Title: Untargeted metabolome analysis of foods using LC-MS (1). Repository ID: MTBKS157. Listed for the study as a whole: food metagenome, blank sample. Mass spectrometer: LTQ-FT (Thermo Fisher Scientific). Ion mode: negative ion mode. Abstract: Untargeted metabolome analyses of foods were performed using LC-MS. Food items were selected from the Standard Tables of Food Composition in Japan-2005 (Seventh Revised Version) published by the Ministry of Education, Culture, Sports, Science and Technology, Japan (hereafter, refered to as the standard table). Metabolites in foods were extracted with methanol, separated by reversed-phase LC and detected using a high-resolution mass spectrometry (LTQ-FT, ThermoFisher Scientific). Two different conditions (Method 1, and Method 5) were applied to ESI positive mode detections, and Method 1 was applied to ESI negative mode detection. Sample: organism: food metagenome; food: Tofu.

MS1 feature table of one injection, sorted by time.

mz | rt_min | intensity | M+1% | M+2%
1060.326 | 9.82 | 1.8e4 | 90 | -
761.876 | 9.82 | 1.7e4 | - | -
273.962 | 9.85 | 4.2e4 | - | -
814.868 | 9.85 | 4.2e4 | - | -
787.372 | 9.85 | 3.6e4 | 79 | 47
1186.806 | 9.85 | 3.4e4 | 107 | 109
759.878 | 9.85 | 3.3e4 | - | -
1071.826 | 9.85 | 3.3e4 | - | -
945.846 | 9.85 | 3.1e4 | - | -
774.374 | 9.85 | 3.1e4 | 76 | -
1130.815 | 9.85 | 3.0e4 | 80 | -
1159.812 | 9.85 | 2.9e4 | 99 | -
903.353 | 9.85 | 2.5e4 | 52 | -
816.368 | 9.85 | 2.2e4 | - | -
677.024 | 9.85 | 2.2e4 | - | -
644.896 | 9.85 | 2.1e4 | 62 | -
873.358 | 9.85 | 2.1e4 | - | -
675.754 | 9.85 | 2.0e4 | - | -
424.966 | 9.85 | 1.9e4 | - | -
875.357 | 9.85 | 1.8e4 | 45 | -
1131.315 | 9.85 | 1.6e4 | 153 | -
1157.813 | 9.85 | 1.6e4 | - | -
958.844 | 9.88 | 9.3e4 | 93 | 68
1017.834 | 9.88 | 4.9e4 | 62 | -
390.935 | 9.88 | 4.3e4 | - | -
674.889 | 9.88 | 4.2e4 | - | -
1044.829 | 9.88 | 4.0e4 | 98 | -
730.381 | 9.88 | 3.9e4 | 70 | -
773.375 | 9.88 | 3.3e4 | - | -
613.838 | 9.88 | 3.3e4 | - | -
789.216 | 9.88 | 2.5e4 | - | -
1003.836 | 9.88 | 2.4e4 | 73 | -
552.454 | 9.88 | 2.2e4 | - | -
1120.630 | 9.88 | 2.2e4 | - | -
988.339 | 9.88 | 2.1e4 | 139 | -
1124.128 | 9.88 | 1.9e4 | - | -
886.856 | 9.88 | 1.9e4 | 134 | -
560.327 | 9.88 | 1.9e4 | - | -
1127.648 | 9.88 | 1.8e4 | - | -
543.899 | 9.88 | 1.8e4 | - | -
